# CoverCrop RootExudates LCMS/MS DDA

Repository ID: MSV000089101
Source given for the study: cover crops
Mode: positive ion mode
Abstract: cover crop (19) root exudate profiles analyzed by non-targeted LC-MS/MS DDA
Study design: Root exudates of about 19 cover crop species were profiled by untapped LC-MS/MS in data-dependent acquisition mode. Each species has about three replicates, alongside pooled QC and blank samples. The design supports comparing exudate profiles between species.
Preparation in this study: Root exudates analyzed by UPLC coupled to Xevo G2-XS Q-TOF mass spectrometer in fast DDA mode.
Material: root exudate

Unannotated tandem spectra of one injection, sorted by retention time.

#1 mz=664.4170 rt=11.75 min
144.073 (615), 194.112 (384), 236.167 (399), 293.286 (999), 335.207 (600), 576.403 (922), 581.945 (461), 583.438 (522), 590.299 (415), 646.361 (507)

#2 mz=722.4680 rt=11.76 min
195.169 (34), 263.093 (35), 321.248 (36), 361.262 (29), 455.180 (95), 520.944 (57), 564.077 (31), 675.607 (44), 693.948 (34), 722.471 (999)

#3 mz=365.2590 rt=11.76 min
95.092 (546), 137.141 (480), 151.140 (586), 193.199 (732), 227.158 (519), 243.219 (586), 250.258 (506), 266.121 (506), 302.208 (999), 324.280 (533)

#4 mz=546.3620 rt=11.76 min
129.092 (400), 206.204 (560), 266.148 (624), 317.214 (384), 362.083 (528), 502.332 (400), 505.328 (816), 506.341 (880), 519.173 (480), 546.357 (999)

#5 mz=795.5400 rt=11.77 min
316.207 (33), 389.218 (34), 420.788 (83), 427.004 (33), 495.362 (57), 594.361 (65), 653.820 (52), 691.297 (45), 759.560 (50), 795.545 (999)

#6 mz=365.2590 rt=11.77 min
121.101 (340), 165.059 (362), 224.107 (999), 237.073 (274), 275.256 (307), 277.197 (593), 281.194 (307), 284.235 (526), 292.262 (637), 347.184 (384)

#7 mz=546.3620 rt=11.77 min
126.954 (509), 198.125 (489), 247.225 (568), 266.145 (666), 268.165 (489), 483.244 (607), 489.309 (901), 517.344 (999), 528.336 (489), 529.384 (548)

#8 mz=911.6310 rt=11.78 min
376.930 (27), 579.893 (30), 617.705 (27), 828.787 (36), 832.255 (30), 870.517 (33), 877.469 (30), 899.532 (36), 911.632 (999)

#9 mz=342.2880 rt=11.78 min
109.100 (188), 135.117 (180), 174.092 (180), 174.100 (195), 203.180 (180), 221.107 (263), 255.090 (248), 257.210 (195), 301.081 (999), 342.293 (563)

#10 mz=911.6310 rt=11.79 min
247.050 (37), 469.368 (53), 511.048 (39), 547.780 (37), 602.641 (41), 605.702 (53), 621.594 (39), 774.211 (36), 780.270 (55), 911.621 (999)

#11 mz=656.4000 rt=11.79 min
117.100 (150), 331.128 (110), 387.188 (140), 430.409 (117), 453.171 (154), 468.259 (234), 515.375 (120), 609.418 (144), 647.910 (117), 656.410 (999)

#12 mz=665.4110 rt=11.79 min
281.188 (368), 377.226 (420), 378.187 (342), 400.267 (999), 521.294 (368), 550.328 (342), 560.088 (473), 591.316 (526), 605.414 (565), 630.204 (631)

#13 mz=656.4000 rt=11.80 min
117.086 (451), 220.156 (693), 279.175 (677), 302.086 (419), 449.246 (435), 513.025 (435), 521.769 (677), 569.324 (999), 570.253 (629), 588.123 (451)

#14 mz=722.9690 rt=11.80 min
291.234 (101), 297.818 (70), 301.671 (73), 317.210 (59), 372.264 (62), 436.292 (68), 477.226 (175), 523.980 (79), 584.140 (158), 722.972 (999)

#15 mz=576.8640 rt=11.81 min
263.137 (781), 294.937 (695), 350.275 (608), 361.280 (999), 394.777 (695), 396.232 (543), 489.678 (716), 495.133 (716), 554.368 (695), 569.345 (781)

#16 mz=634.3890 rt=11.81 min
115.079 (401), 243.135 (440), 281.255 (360), 423.165 (467), 434.346 (547), 545.461 (707), 562.198 (521), 573.452 (494), 605.397 (401), 634.384 (999)

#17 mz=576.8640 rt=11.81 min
131.069 (586), 216.070 (999), 249.171 (426), 257.038 (360), 332.941 (346), 385.257 (373), 416.243 (466), 525.336 (386), 535.332 (439), 554.351 (559)

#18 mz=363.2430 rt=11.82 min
149.130 (759), 161.037 (600), 181.152 (600), 191.075 (880), 191.191 (620), 217.197 (719), 218.205 (600), 250.124 (659), 257.239 (659), 305.137 (999)

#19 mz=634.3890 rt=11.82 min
57.035 (452), 127.041 (999), 137.074 (415), 173.117 (434), 175.133 (452), 212.129 (679), 338.163 (773), 466.235 (434), 507.332 (471), 579.369 (434)

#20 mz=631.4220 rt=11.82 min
237.194 (657), 350.159 (868), 377.335 (999), 413.305 (657), 422.197 (710), 453.259 (789), 483.393 (736), 517.324 (684), 541.330 (605), 591.275 (631)

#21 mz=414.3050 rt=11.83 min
109.099 (428), 109.106 (461), 153.058 (285), 221.162 (318), 290.166 (329), 313.102 (417), 316.236 (373), 357.149 (296), 373.256 (999), 374.258 (768)

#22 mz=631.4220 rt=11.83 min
59.049 (666), 107.981 (629), 174.134 (463), 236.132 (629), 251.177 (463), 320.113 (555), 387.116 (703), 432.425 (999), 483.374 (463), 547.355 (592)

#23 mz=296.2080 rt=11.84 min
79.061 (349), 105.076 (270), 160.117 (420), 195.090 (222), 226.070 (301), 240.166 (404), 253.091 (222), 255.237 (999), 263.295 (238), 280.145 (404)

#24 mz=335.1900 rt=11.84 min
93.076 (625), 135.122 (662), 149.049 (999), 162.860 (511), 179.115 (890), 246.149 (587), 251.106 (776), 261.198 (530), 280.148 (606), 291.149 (511)

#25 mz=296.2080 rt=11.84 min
91.054 (445), 111.125 (784), 149.104 (538), 171.104 (584), 172.121 (568), 194.098 (553), 227.103 (430), 255.228 (999), 255.241 (768), 279.198 (645)

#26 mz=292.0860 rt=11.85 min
107.047 (139), 207.110 (257), 221.115 (219), 249.153 (223), 250.127 (156), 250.970 (316), 263.172 (160), 264.084 (431), 277.092 (999), 278.100 (139)

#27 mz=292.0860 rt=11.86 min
180.963 (247), 207.102 (249), 207.109 (398), 207.122 (330), 250.966 (268), 264.075 (216), 264.088 (620), 277.088 (999), 277.102 (861), 278.094 (242)

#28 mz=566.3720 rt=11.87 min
103.075 (270), 263.183 (270), 272.948 (280), 341.271 (280), 404.325 (300), 444.823 (999), 467.303 (390), 509.315 (360), 531.013 (310), 536.418 (300)

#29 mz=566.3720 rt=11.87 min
253.145 (492), 273.276 (552), 339.186 (507), 351.098 (939), 418.254 (492), 442.796 (626), 451.304 (999), 484.983 (552), 525.311 (671), 558.782 (492)

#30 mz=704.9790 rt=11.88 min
137.067 (432), 253.210 (486), 258.224 (351), 262.146 (392), 370.197 (581), 423.160 (513), 631.900 (351), 666.401 (446), 671.445 (540), 671.945 (999)

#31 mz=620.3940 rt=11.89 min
301.140 (65), 329.862 (95), 338.199 (103), 356.791 (65), 448.291 (67), 463.201 (157), 530.957 (65), 561.127 (119), 592.031 (70), 620.399 (999)

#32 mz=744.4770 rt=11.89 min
350.210 (517), 373.173 (714), 446.204 (464), 455.318 (607), 471.267 (446), 649.423 (589), 678.456 (589), 705.148 (446), 711.872 (999), 716.476 (625)

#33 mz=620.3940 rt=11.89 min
234.066 (517), 274.146 (352), 309.965 (388), 347.090 (999), 492.893 (376), 505.731 (411), 516.991 (399), 539.959 (294), 556.264 (306), 601.668 (364)

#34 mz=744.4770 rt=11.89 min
133.084 (725), 176.126 (490), 336.120 (999), 352.137 (764), 401.347 (490), 557.378 (587), 580.605 (529), 604.952 (470), 698.648 (705), 702.924 (587)

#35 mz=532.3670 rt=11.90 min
87.045 (466), 115.079 (999), 167.115 (586), 173.028 (333), 263.185 (373), 271.115 (546), 290.996 (440), 308.263 (333), 492.305 (613), 514.384 (453)

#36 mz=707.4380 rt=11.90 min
99.992 (143), 337.234 (134), 380.234 (143), 439.182 (143), 457.198 (430), 531.375 (187), 649.153 (169), 672.452 (260), 679.465 (252), 707.444 (999)

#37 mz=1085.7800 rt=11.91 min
421.244 (999), 802.736 (870), 829.693 (645), 911.519 (710), 951.235 (741), 960.619 (999), 982.147 (774), 986.891 (645), 991.397 (612), 1005.557 (645)

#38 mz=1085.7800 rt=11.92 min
555.263 (65), 634.149 (30), 834.622 (38), 860.678 (33), 882.663 (42), 1028.541 (35), 1028.740 (39), 1049.902 (39), 1081.007 (45), 1085.771 (999)

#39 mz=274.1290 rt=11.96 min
123.121 (67), 135.111 (71), 135.124 (162), 170.106 (70), 244.119 (81), 245.099 (138), 259.136 (999), 260.142 (226), 272.151 (68), 274.125 (67)

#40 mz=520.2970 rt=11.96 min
121.097 (400), 211.145 (450), 223.894 (450), 266.123 (416), 309.193 (733), 351.342 (400), 365.191 (483), 376.294 (416), 477.345 (533), 480.268 (999)

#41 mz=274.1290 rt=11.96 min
121.067 (58), 130.029 (54), 216.095 (81), 258.132 (173), 259.128 (440), 259.137 (999), 260.131 (76), 260.139 (111), 260.154 (136), 272.148 (132)

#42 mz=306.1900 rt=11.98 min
67.055 (606), 93.072 (492), 176.040 (836), 195.107 (737), 197.140 (524), 208.119 (639), 264.133 (737), 264.193 (770), 291.191 (999), 291.212 (426)

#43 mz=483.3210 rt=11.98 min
170.068 (786), 249.078 (510), 266.177 (510), 285.235 (595), 400.958 (999), 442.038 (807), 442.296 (553), 443.243 (680), 451.304 (680), 456.344 (659)

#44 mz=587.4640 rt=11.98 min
101.099 (732), 159.132 (714), 173.125 (589), 260.202 (446), 301.008 (517), 317.109 (999), 329.018 (624), 351.077 (536), 371.818 (571), 524.259 (642)

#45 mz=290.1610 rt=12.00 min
119.079 (195), 207.114 (577), 220.114 (257), 246.133 (211), 247.135 (191), 248.138 (257), 260.140 (225), 260.149 (187), 261.156 (999), 274.153 (275)

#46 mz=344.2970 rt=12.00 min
85.067 (316), 116.053 (219), 128.140 (211), 145.110 (405), 205.110 (243), 243.097 (219), 304.333 (300), 326.283 (324), 338.871 (219), 344.292 (999)

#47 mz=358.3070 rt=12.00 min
57.073 (534), 95.089 (999), 162.032 (610), 202.087 (550), 211.967 (550), 230.205 (687), 257.145 (763), 312.244 (550), 313.270 (748), 317.181 (550)

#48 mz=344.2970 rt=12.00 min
155.090 (101), 175.064 (105), 201.073 (151), 201.128 (105), 203.091 (197), 233.062 (105), 248.163 (105), 271.140 (105), 305.253 (105), 344.298 (999)

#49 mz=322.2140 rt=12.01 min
107.083 (421), 138.143 (648), 146.101 (841), 181.102 (421), 196.175 (631), 208.116 (543), 209.093 (421), 235.135 (737), 276.179 (999), 307.234 (508)

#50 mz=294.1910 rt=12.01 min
171.129 (232), 193.105 (284), 207.076 (222), 209.115 (206), 210.137 (222), 236.102 (186), 236.143 (325), 261.173 (211), 272.287 (273), 294.194 (999)

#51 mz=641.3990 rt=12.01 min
223.097 (488), 255.232 (999), 277.926 (321), 283.272 (714), 336.192 (357), 452.960 (440), 555.286 (702), 579.345 (452), 601.244 (333), 604.924 (321)

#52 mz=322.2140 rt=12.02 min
112.078 (615), 184.117 (743), 203.084 (564), 223.118 (666), 230.134 (794), 238.115 (615), 263.128 (564), 281.050 (999), 290.123 (589), 305.231 (922)

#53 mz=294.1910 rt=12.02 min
135.077 (362), 195.100 (999), 195.109 (565), 201.052 (646), 238.093 (426), 250.167 (336), 252.186 (530), 254.143 (517), 260.053 (388), 265.193 (465)

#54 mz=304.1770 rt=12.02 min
109.063 (252), 145.104 (241), 152.116 (275), 174.074 (275), 233.109 (275), 246.138 (802), 247.126 (412), 247.225 (241), 262.170 (412), 304.177 (999)

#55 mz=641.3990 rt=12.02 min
140.074 (749), 212.128 (525), 321.197 (700), 361.093 (500), 458.302 (675), 479.237 (999), 496.079 (525), 501.227 (525), 598.372 (625), 606.911 (725)

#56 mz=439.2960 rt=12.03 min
125.097 (128), 177.103 (188), 233.153 (999), 233.164 (351), 234.169 (190), 327.197 (145), 353.184 (137), 383.262 (271), 383.274 (266), 399.271 (277)

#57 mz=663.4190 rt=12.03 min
313.265 (58), 433.305 (78), 461.369 (60), 495.194 (49), 496.849 (100), 496.980 (49), 519.288 (49), 568.357 (58), 601.439 (93), 663.424 (999)

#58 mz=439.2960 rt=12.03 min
137.138 (140), 161.143 (218), 233.157 (891), 294.913 (130), 337.180 (319), 383.261 (999), 384.262 (134), 398.258 (140), 399.275 (355), 422.302 (166)

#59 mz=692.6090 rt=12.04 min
116.042 (116), 203.100 (154), 253.206 (150), 309.276 (763), 310.289 (320), 326.681 (120), 376.441 (208), 397.359 (353), 421.113 (125), 692.612 (999)

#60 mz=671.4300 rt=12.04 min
223.067 (400), 228.120 (537), 239.090 (337), 311.227 (412), 318.277 (412), 442.255 (612), 527.619 (375), 569.287 (537), 615.390 (999), 662.460 (425)
